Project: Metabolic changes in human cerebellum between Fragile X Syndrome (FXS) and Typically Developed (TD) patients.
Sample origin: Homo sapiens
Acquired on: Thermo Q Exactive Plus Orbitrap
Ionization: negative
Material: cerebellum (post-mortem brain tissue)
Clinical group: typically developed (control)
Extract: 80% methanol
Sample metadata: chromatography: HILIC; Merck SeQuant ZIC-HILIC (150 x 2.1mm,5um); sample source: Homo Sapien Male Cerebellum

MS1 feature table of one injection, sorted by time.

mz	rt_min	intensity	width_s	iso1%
226.073	12.98	3.1e4	4	-
242.105	12.98	3.0e4	4	-
229.084	12.98	2.6e4	4	-
138.030	12.98	2.5e4	6	-
271.082	12.98	2.5e4	13	-
251.053	12.98	2.3e4	13	-
239.105	12.98	2.1e4	4	-
138.019	12.98	2.0e4	33	-
237.090	12.98	2.0e4	4	-
293.064	12.99	3.4e4	12	-
143.070	13.01	1.4e5	17	-
116.923	13.01	3.1e4	7	-
90.026	13.01	2.9e4	13	-
133.065	13.01	2.1e4	16	-
99.044	13.01	2.0e4	15	-
167.071	13.01	2.0e4	17	-
235.079	13.01	5.6e4	16	-
178.059	13.03	4.3e4	16	-
229.024	13.03	2.3e4	15	-
334.989	13.03	2.3e4	16	-
191.019	13.05	2.6e4	6	-
147.027	13.05	2.4e4	51	-
107.049	13.05	2.2e4	10	-
220.101	13.08	2.5e4	6	-
87.019	13.08	2.2e4	25	-
116.923	13.10	3.4e4	15	-
83.013	13.10	2.4e4	12	-
131.035	13.13	1.9e5	6	-
122.035	13.13	1.8e5	6	-
133.051	13.13	1.3e5	6	-
162.066	13.13	8.8e4	4	-
107.024	13.13	7.6e4	4	-
147.067	13.13	7.3e4	4	-
160.051	13.13	7.2e4	6	-
149.046	13.13	6.9e4	4	-
184.062	13.13	5.5e4	4	-
214.072	13.13	5.4e4	6	-
216.089	13.13	5.1e4	6	-
190.073	13.13	4.6e4	4	-
201.077	13.13	4.5e4	4	-
123.019	13.13	2.9e4	6	-
232.084	13.13	2.7e4	4	-
134.071	13.13	2.6e4	10	-
230.105	13.13	2.5e4	4	-
164.082	13.13	2.3e4	6	-
241.084	13.13	2.2e4	4	-
112.050	13.13	2.0e4	9	-
122.032	13.17	3.0e4	29	-
74.989	13.17	2.0e4	30	-
134.894	13.20	1.9e5	36	-
94.992	13.20	1.5e5	33	-
91.029	13.20	5.0e4	6	-
182.864	13.20	2.3e4	52	-
96.976	13.22	2.3e4	15	-
92.928	13.25	1.8e5	32	-
143.070	13.25	1.3e5	16	-
116.034	13.25	2.5e4	7	-
144.066	13.25	2.1e4	6	-
172.894	13.25	2.1e4	19	-
215.906	13.25	2.0e4	10	-
163.062	13.27	1.8e5	6	-
122.035	13.27	1.8e5	6	-
91.029	13.27	1.7e5	4	-
92.024	13.27	1.6e5	6	-
134.035	13.27	1.5e5	6	-
131.035	13.27	1.5e5	4	-
175.062	13.27	1.4e5	6	-
121.051	13.27	1.1e5	6	-
82.028	13.27	1.1e5	6	-
186.078	13.27	1.1e5	6	-
157.051	13.27	1.0e5	6	-
107.024	13.27	1.0e5	6	-
150.066	13.27	9.7e4	7	-
124.051	13.27	9.4e4	6	-
133.051	13.27	9.4e4	6	-
108.019	13.27	9.2e4	6	-
147.067	13.27	8.6e4	6	-
149.046	13.27	8.2e4	6	-
110.035	13.27	7.9e4	6	-
189.077	13.27	7.5e4	7	-
177.077	13.27	6.4e4	4	-
187.062	13.27	6.4e4	6	-
138.066	13.27	6.2e4	6	-
125.035	13.27	6.2e4	7	-
134.071	13.27	6.1e4	4	-
202.073	13.27	6.0e4	7	-
173.046	13.27	5.8e4	4	-
152.045	13.27	5.7e4	6	-
164.046	13.27	5.6e4	4	-
160.051	13.27	5.6e4	4	-
93.008	13.27	5.4e4	4	-
166.061	13.27	4.9e4	6	-
144.056	13.27	4.8e4	6	-
119.024	13.27	4.8e4	4	-
111.055	13.27	4.7e4	7	-
146.071	13.27	4.5e4	6	-
184.062	13.27	4.2e4	4	-
201.077	13.27	4.1e4	6	-
139.050	13.27	4.1e4	7	-
193.072	13.27	3.8e4	4	-
216.089	13.27	3.8e4	9	-
151.050	13.27	3.5e4	12	-
116.024	13.27	3.5e4	6	-
225.089	13.27	3.4e4	4	-
140.046	13.27	3.4e4	6	-
213.089	13.27	3.2e4	4	-
127.050	13.27	3.2e4	12	-
123.019	13.27	3.0e4	6	-
100.003	13.27	2.9e4	10	-
205.073	13.27	2.9e4	6	-
243.100	13.27	2.7e4	4	-
179.056	13.27	2.5e4	6	-
127.014	13.27	2.3e4	10	-
126.030	13.27	2.2e4	9	-
176.082	13.27	2.2e4	6	-
226.073	13.27	2.0e4	4	-
229.084	13.27	2.0e4	4	-
196.903	13.30	2.2e4	20	-
114.055	13.32	2.1e4	9	-
217.854	13.32	2.0e4	15	-
110.999	13.34	2.2e4	36	-
191.019	13.37	2.2e4	15	-
72.008	13.39	2.6e4	71	-
133.040	13.39	2.3e4	7	-
156.066	13.39	2.2e4	7	-
214.898	13.42	3.0e4	76	-
160.051	13.42	2.5e4	7	-
182.988	13.44	3.2e4	57	-
118.950	13.44	2.8e4	70	-
200.173	13.44	2.0e4	12	-
115.039	13.46	1.9e5	13	-
131.035	13.51	7.2e4	6	-
201.077	13.51	2.7e4	9	-
90.026	13.51	2.3e4	52	-
116.931	13.54	3.0e4	10	-
116.923	13.54	2.7e4	20	-
172.894	13.56	2.0e4	16	-
162.959	13.61	6.2e4	57	-
127.039	13.61	2.3e4	25	-
118.008	13.61	2.2e4	42	-
94.992	13.63	1.7e5	26	-
84.008	13.63	1.6e5	51	-
226.844	13.63	2.4e4	5	-
137.023	13.63	2.4e4	29	-
136.039	13.63	2.2e4	9	-
196.903	13.63	2.1e4	6	-
134.894	13.66	1.7e5	58	-
131.035	13.66	7.7e4	7	-
97.028	13.66	4.2e4	12	-
111.055	13.66	3.1e4	22	-
141.055	13.66	2.4e4	49	-
96.055	13.66	2.3e4	6	-
199.062	13.66	2.1e4	6	-
164.954	13.68	2.6e4	36	-
116.034	13.68	2.1e4	29	-
116.932	13.71	2.9e4	7	-
127.014	13.71	2.4e4	52	-
122.035	13.73	1.9e5	6	-
150.066	13.73	1.4e5	10	-
202.073	13.73	7.1e4	7	-
164.046	13.73	5.9e4	9	-
190.073	13.73	5.5e4	9	-
228.089	13.73	4.5e4	3	-
151.050	13.73	4.0e4	17	-
134.071	13.73	3.9e4	9	-
214.073	13.73	3.6e4	12	-
225.089	13.73	3.1e4	4	-
127.050	13.73	3.1e4	13	-
241.084	13.73	2.9e4	4	-
243.100	13.73	2.9e4	3	-
232.084	13.73	2.8e4	4	-
229.084	13.73	2.8e4	3	-
230.105	13.73	2.7e4	3	-
244.084	13.73	2.6e4	4	-
162.077	13.73	2.5e4	6	-
226.073	13.73	2.3e4	4	-
255.100	13.73	2.2e4	4	-
237.090	13.73	2.2e4	4	-
224.094	13.73	2.2e4	4	-
135.019	13.73	2.1e4	7	-
99.044	13.76	2.4e4	76	-
143.070	13.78	1.4e5	35	-
152.923	13.78	3.7e4	36	-
172.105	13.78	3.3e4	154	-
116.923	13.78	3.0e4	6	-
184.967	13.78	2.0e4	71	-
84.008	13.80	1.8e5	9	-
197.154	13.80	2.5e4	31	-
226.073	13.80	2.1e4	4	-
194.876	13.83	3.8e4	173	-
151.039	13.83	2.4e4	29	-
115.039	13.85	1.8e5	16	-
136.051	13.85	1.6e5	12	-
136.918	13.85	4.8e4	112	-
230.105	13.85	3.7e4	4	-
134.071	13.85	3.3e4	23	-
120.019	13.85	2.7e4	6	-
232.084	13.85	2.2e4	7	-
131.035	13.88	1.2e5	6	-
137.939	13.88	2.9e4	17	-
